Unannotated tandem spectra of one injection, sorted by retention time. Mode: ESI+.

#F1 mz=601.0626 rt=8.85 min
87.049:29 99.084:34 108.090:38 115.080:27 117.096:77 133.089:57 157.124:38 175.138:89 313.201:58 331.210:35 363.170:31 371.238:40 389.258:70 421.219:27 447.294:72 448.291:29 523.313:28 563.380:61 597.331:28 601.054:999

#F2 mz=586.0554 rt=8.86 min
87.049:531 99.085:253 115.079:185 117.096:257 133.090:199 157.120:229 175.137:275 233.177:168 299.140:999 313.196:162 377.180:152 389.255:267 421.206:175 447.288:447 505.337:257 563.389:243 582.702:176 583.390:477

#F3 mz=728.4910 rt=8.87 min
81.035:11 87.050:33 99.085:17 108.092:28 115.080:20 117.095:85 133.090:16 137.110:26 157.107:24 157.126:16 166.133:11 175.136:59 186.128:25 215.154:13 233.178:30 291.220:8 331.215:9 389.252:25 447.250:11 447.294:25 448.303:8 485.306:10 487.321:9 505.331:22 506.327:12 563.377:20 621.375:10 621.422:9 622.425:14 679.463:17 699.477:20 699.983:14 703.452:9 703.796:12 725.470:8 728.482:999

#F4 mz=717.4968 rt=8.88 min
87.049:296 99.085:315 108.090:511 115.080:457 117.059:579 117.095:999 133.090:268 157.127:619 175.137:514 177.115:289 186.122:222 233.178:385 331.179:461 371.208:241 389.220:705 390.225:265 429.279:229 447.260:848 448.251:215 505.305:803 506.304:359 563.340:643 564.347:323 621.384:605 622.400:342 658.785:440 659.436:203 663.450:275 679.429:710 680.426:459 714.476:306 715.786:203

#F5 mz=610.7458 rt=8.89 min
87.049:505 99.085:572 108.089:350 115.079:398 117.096:999 133.091:291 175.136:462 177.118:249 255.162:246 313.198:417 389.253:612 393.212:374 441.275:211 447.293:617 469.285:315 495.287:339 505.332:385 556.351:224 563.375:342 609.019:315

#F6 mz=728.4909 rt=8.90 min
87.049:24 99.085:37 108.092:59 115.079:42 117.095:101 137.113:35 157.125:39 166.129:21 175.136:82 186.129:28 195.152:25 233.176:26 284.819:14 313.205:30 331.210:17 371.243:20 389.252:47 429.294:14 447.297:63 487.324:20 505.336:42 563.374:28 585.414:17 621.421:26 674.106:54 674.445:49 679.458:27 699.496:26 700.994:17 703.799:14 728.482:999

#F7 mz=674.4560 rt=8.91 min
99.085:174 108.089:64 117.094:144 133.089:176 157.126:146 175.136:228 177.116:84 331.210:73 377.220:74 419.258:66 437.242:88 447.281:136 491.321:95 563.376:70 614.756:149 615.081:89 615.412:119 615.740:115 619.418:177 625.385:62 641.430:135 667.420:70 670.959:999 671.192:64 671.465:397 671.759:155 671.957:147 672.412:201 672.495:68 672.742:262

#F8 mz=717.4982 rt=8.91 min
87.050:276 99.087:580 108.092:302 115.080:525 117.059:454 117.096:902 137.112:282 157.109:311 157.125:568 175.115:302 175.137:947 184.075:435 186.128:555 233.176:295 273.170:318 306.284:370 331.181:263 349.182:256 389.215:389 447.259:999 505.299:487 563.349:765 621.378:600 622.383:302 658.776:859 659.104:561 659.435:834 659.765:337 660.436:269 665.451:256 679.450:587 713.793:276 714.094:246 714.473:350 714.962:256 715.445:405

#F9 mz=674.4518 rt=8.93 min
87.049:17 89.065:30 99.084:31 103.046:33 108.089:29 115.076:30 117.095:87 133.089:41 144.081:29 157.126:24 175.140:22 177.116:22 221.138:17 233.178:30 389.250:32 447.293:17 484.283:22 505.337:21 600.350:22 614.746:44 615.082:49 615.412:24 619.755:23 623.404:19 641.446:26 670.964:92 671.455:74 671.764:17 671.965:47 672.099:25 672.402:87 672.739:73 672.921:18 674.445:999

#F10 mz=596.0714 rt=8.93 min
87.049:361 99.085:334 117.094:896 133.089:644 175.137:999 313.200:300 331.215:334 354.081:348 389.251:518 419.231:310 447.289:498 448.295:262 505.330:413 594.051:440

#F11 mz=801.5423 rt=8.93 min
81.035:162 87.050:278 99.083:215 108.091:227 115.080:547 117.095:999 133.087:183 137.110:244 157.125:844 175.136:517 186.129:367 233.175:263 361.183:200 389.254:241 417.266:217 419.226:260 446.289:171 447.290:212 477.273:311 505.337:422 533.866:164 535.308:217 536.359:178 591.899:176 593.348:155 679.462:161 709.480:152 737.486:152 744.849:196 745.182:191 745.521:200 767.471:220 768.483:208 781.519:167 798.516:162 799.051:190

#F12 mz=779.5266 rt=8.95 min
99.086:22 103.042:13 108.091:32 115.080:13 117.061:9 117.095:55 118.100:10 132.107:9 137.110:28 157.126:36 159.145:9 166.131:16 175.137:42 177.119:9 186.128:16 233.180:26 239.151:9 291.218:12 371.242:10 375.198:12 389.249:13 433.243:11 433.276:9 447.293:17 505.340:20 608.377:10 621.421:15 722.146:10 722.482:10 727.460:11 752.495:11 776.515:13 776.771:11 777.271:8 777.500:13 779.517:999

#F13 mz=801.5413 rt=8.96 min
87.049:360 99.086:441 115.079:265 117.095:999 133.090:495 157.122:338 175.136:634 176.143:265 205.107:219 233.179:609 389.256:274 504.333:236 505.338:225 745.519:336 747.139:249 752.836:211 782.512:230

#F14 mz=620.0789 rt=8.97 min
99.084:111 108.090:128 115.080:148 117.097:233 175.136:166 255.162:94 331.212:122 389.250:191 393.970:139 413.976:128 415.969:89 447.295:142 448.299:105 455.995:130 475.993:311 477.990:310 503.321:87 505.337:179 523.271:97 540.005:999 541.012:134 558.018:257 616.721:86 618.448:100

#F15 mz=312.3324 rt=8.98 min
88.080:156 121.034:71 122.063:21 150.057:24 197.052:31 242.292:18 312.329:999

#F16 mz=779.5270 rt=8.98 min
87.049:18 101.101:16 108.089:35 115.080:29 117.096:44 131.077:15 157.124:33 166.132:24 175.137:46 177.119:13 186.127:12 233.177:28 375.204:14 389.256:20 433.282:12 447.294:23 491.287:18 505.334:23 549.330:14 563.371:12 603.395:11 607.366:11 699.480:11 722.154:11 722.480:11 722.825:17 723.138:16 723.471:24 735.486:13 750.514:17 767.524:15 776.843:12 777.014:15 777.508:13 777.565:12 779.518:999

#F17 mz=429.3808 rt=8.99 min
137.100:107 163.080:38 165.095:999 166.099:105 205.126:52 427.306:31

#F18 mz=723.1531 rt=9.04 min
87.048:184 89.067:103 99.085:213 108.092:91 115.084:103 117.095:666 133.090:314 137.113:88 144.081:144 157.128:283 175.137:367 177.114:142 197.115:89 221.140:118 233.175:112 349.187:106 381.743:93 389.240:113 405.244:104 447.286:125 625.374:102 663.443:200 663.778:99 664.105:104 668.122:188 668.450:181 668.768:283 669.112:116 669.424:92 708.117:134 719.471:96 720.478:185 720.786:104 720.988:144 721.490:999

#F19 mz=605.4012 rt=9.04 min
81.037:389 87.048:999 99.086:592 103.045:345 108.092:464 115.078:363 117.095:920 133.089:442 157.120:438 175.136:694 233.178:380 389.255:522 563.380:495 577.364:341 586.390:473 603.405:951

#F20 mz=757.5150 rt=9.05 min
87.048:393 99.087:399 108.091:342 115.080:526 117.096:999 157.124:369 175.137:509 233.181:416 313.204:288 387.236:321 389.254:583 447.258:413 447.293:631 448.302:491 467.810:235 505.305:277 563.356:342 621.395:646 679.426:265 697.466:428 697.787:288 708.472:363 722.147:312 722.473:286 728.489:613 729.000:235 737.460:312 737.805:318 738.163:247 754.146:288 754.501:518

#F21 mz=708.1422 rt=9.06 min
87.050:28 89.066:28 99.085:26 115.079:31 117.095:64 133.089:77 144.080:28 157.127:23 166.094:21 175.138:27 177.117:43 184.075:38 349.184:23 377.217:23 389.258:23 461.795:22 505.331:27 541.346:26 595.372:21 623.393:23 648.770:32 649.105:42 649.440:47 653.774:33 654.437:23 670.414:23 670.464:48 670.958:27 671.465:40 705.448:43 705.790:31 706.121:34 706.467:290 708.133:999

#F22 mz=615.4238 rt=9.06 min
73.052:117 99.086:123 108.090:127 115.080:181 117.095:311 133.090:228 157.126:139 167.058:124 175.137:232 177.117:192 223.068:448 224.066:131 225.055:337 268.998:162 285.014:579 286.013:301 287.010:243 299.066:333 300.061:164 301.060:199 355.074:843 356.075:939 357.072:999 358.069:201 359.029:249 360.035:357 361.029:246 371.100:269 371.250:140 372.102:226 373.103:244 374.099:123 389.248:126 447.295:242 505.339:129

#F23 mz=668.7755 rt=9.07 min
87.050:404 89.063:375 99.084:657 108.091:520 115.080:523 117.096:898 133.090:999 157.130:480 175.137:754 177.119:599 188.105:299 313.197:281 319.170:310 361.220:310 389.255:281 447.293:469 477.786:310 490.315:382 505.329:350 549.339:274 645.092:281 645.758:318 664.932:314 665.433:635 665.946:400 666.086:307

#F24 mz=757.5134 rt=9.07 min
87.050:29 99.085:35 115.079:33 117.095:82 157.126:32 175.136:53 233.174:16 313.209:15 331.215:16 389.258:25 419.255:13 447.295:23 505.303:15 505.336:20 563.382:18 621.422:18 651.438:21 697.805:18 702.094:16 708.137:17 709.473:26 729.008:17 737.486:26 738.482:12 754.479:39 754.758:17 757.505:999

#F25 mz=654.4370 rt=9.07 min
87.051:375 89.065:397 99.085:236 103.043:308 108.089:247 115.079:508 117.095:999 133.090:230 175.138:441 191.135:214 233.177:383 239.095:277 313.197:253 331.209:275 447.299:483 455.264:225 484.298:214 505.341:500 512.315:302 542.338:219 562.371:233 630.403:366 651.411:247

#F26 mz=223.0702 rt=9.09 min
114.951:152 132.963:305 155.978:159 169.039:223 191.004:566 207.037:630 209.016:999 210.015:213 211.011:170

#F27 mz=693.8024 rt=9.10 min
87.049:417 99.085:486 103.045:308 108.091:341 115.081:557 117.095:999 133.090:778 157.127:557 175.138:610 177.117:430 233.177:290 313.208:389 349.197:290 389.252:455 445.282:293 447.296:564 454.287:277 461.799:287 505.323:318 507.313:320 534.352:287 621.419:277 634.092:305 634.432:331 634.762:287 639.411:656 690.762:453 691.103:376 691.463:480 691.750:280 691.776:300

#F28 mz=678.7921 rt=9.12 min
87.050:351 89.066:261 99.085:688 115.079:228 117.095:999 133.091:701 157.128:436 175.137:754 177.118:449 233.177:307 389.252:453 405.243:344 432.265:204 447.303:265 449.263:212 461.292:219 505.330:221 549.822:210 578.357:206 607.369:361 621.422:309 623.394:302 667.425:223 676.079:359 676.428:938 676.758:465 677.091:346

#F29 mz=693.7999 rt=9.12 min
87.050:28 89.067:36 99.086:24 115.080:33 117.095:59 133.089:46 144.082:28 157.129:18 166.091:18 175.137:22 177.117:21 191.133:17 377.224:25 447.292:33 449.278:19 461.284:17 505.336:27 525.290:19 535.330:17 549.354:16 563.368:34 634.090:28 634.428:25 634.760:20 639.425:28 640.403:18 651.428:18 678.784:27 679.463:17 690.766:20 691.451:33 692.087:30 693.791:999

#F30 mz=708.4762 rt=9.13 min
81.036:139 89.066:124 103.044:197 108.090:208 115.080:325 117.096:398 118.087:170 133.092:144 137.111:129 157.126:242 166.096:139 175.137:269 184.078:289 233.176:136 389.254:129 390.259:126 410.257:188 425.255:127 447.292:193 475.310:130 528.335:160 563.373:150 648.771:223 649.100:235 649.433:271 649.770:167 654.088:203 667.472:157 671.953:132 705.464:138 706.439:805 706.467:805 706.753:327 706.919:188 706.974:999

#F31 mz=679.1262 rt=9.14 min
87.045:313 89.064:481 99.085:397 117.096:599 133.090:739 157.126:409 175.137:766 177.115:352 186.124:372 233.178:456 382.230:269 389.249:406 391.230:291 433.290:294 447.289:627 491.314:302 503.323:263 505.333:339 563.377:364 624.087:470 624.428:324 676.087:383 676.180:537 676.429:999 676.683:437 676.757:601 677.075:470 677.437:764

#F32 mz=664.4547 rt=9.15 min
87.049:273 89.069:221 99.083:363 103.043:259 115.079:240 117.096:999 133.090:430 157.126:238 175.135:580 177.119:257 188.110:271 233.175:323 305.161:271 333.190:246 349.185:315 363.206:211 382.221:242 389.244:359 405.250:229 440.255:250 447.291:505 475.304:207 491.318:252 535.354:209 609.400:409 609.743:279 610.087:236 622.416:223 653.411:309 661.420:467 661.751:344 662.084:284 662.401:421 662.441:332

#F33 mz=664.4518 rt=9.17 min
87.050:370 99.084:622 115.079:366 117.095:999 133.092:432 157.125:334 175.136:629 177.117:320 255.157:265 313.199:263 371.236:231 389.253:466 433.281:265 440.259:293 447.294:389 481.258:233 505.329:414 563.384:450 609.417:649 609.756:661 610.081:427 621.402:295 661.420:587 661.750:295 662.084:304 662.449:363 662.743:231

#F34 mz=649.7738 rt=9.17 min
87.050:333 89.066:311 108.090:327 115.080:484 117.096:999 133.089:582 157.128:254 175.135:536 313.197:361 347.200:265 361.221:215 389.249:277 403.243:215 447.293:469 476.281:261 505.333:398 563.334:236 563.378:313 592.368:315 609.400:238 621.429:242 646.736:373 647.072:404 647.418:659

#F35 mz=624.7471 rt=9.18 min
117.096:55 157.127:32 223.066:26 299.063:40 355.074:67 455.988:22 475.993:23 477.992:39 540.007:107 541.010:23 558.023:28 621.413:22 622.029:999 623.033:170

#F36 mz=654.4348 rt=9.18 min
87.049:519 99.084:761 108.089:312 115.079:473 117.094:999 133.090:657 144.082:428 157.108:275 157.127:394 166.098:287 175.139:583 177.117:318 233.178:293 313.202:412 380.248:382 389.252:886 403.240:394 404.239:483 431.279:394 433.269:431 437.233:379 447.285:443 465.231:336 491.319:376 535.331:376 549.364:336 563.382:394 621.414:455 634.746:299 650.758:278 651.099:345 651.393:418

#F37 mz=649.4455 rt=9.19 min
79.072:222 81.036:216 87.049:375 99.086:364 108.090:456 115.079:364 117.095:838 133.090:207 157.128:357 175.139:999 177.115:257 233.180:331 331.214:244 351.229:192 389.252:438 437.232:214 447.259:192 447.296:371 476.285:310 505.333:373 563.372:255 611.363:196 646.742:436 647.073:399 647.439:508 647.751:201

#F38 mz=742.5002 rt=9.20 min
87.049:244 108.088:233 115.080:541 117.096:549 133.088:280 157.109:335 157.124:409 175.136:503 186.125:242 233.178:377 306.282:312 389.253:255 409.269:326 433.270:320 438.289:274 447.290:471 463.293:233 496.334:229 505.334:430 525.861:238 599.427:433 600.435:229 679.457:282 683.124:284 683.467:282 687.462:235 688.110:999 688.449:517 688.772:290 695.447:271 737.501:261 739.474:424 739.793:259 740.491:293

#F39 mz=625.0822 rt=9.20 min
117.096:38 133.089:21 157.128:21 175.136:23 355.072:35 413.978:20 477.992:40 540.004:115 558.014:34 563.370:21 622.030:999 623.033:186

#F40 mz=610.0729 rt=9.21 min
81.077:378 87.051:440 108.092:526 115.081:909 117.093:440 133.091:430 157.126:770 175.141:741 233.180:660 281.052:373 299.066:579 313.201:583 355.072:932 356.078:540 389.252:999 390.248:478 391.228:402 447.293:751 449.270:478 545.372:478 563.375:469 591.042:363 606.894:421 607.387:483

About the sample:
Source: Mus musculus
Mass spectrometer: impact
Study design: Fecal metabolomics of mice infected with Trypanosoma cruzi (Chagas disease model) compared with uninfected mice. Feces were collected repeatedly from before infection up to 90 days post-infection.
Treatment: Trypanosoma cruzi infection (CL+Luc)
Latitude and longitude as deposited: 32.84 N, 117.26 W
Extract: 50% methanol
Health: Chagas disease (infected)
Time: day 0 post-infection
Method: LC-MS C18 positive ESI, maXis Impact
Material: feces
Infection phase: pre
Keywords: Chagas, fecal, Trypanosoma cruzi
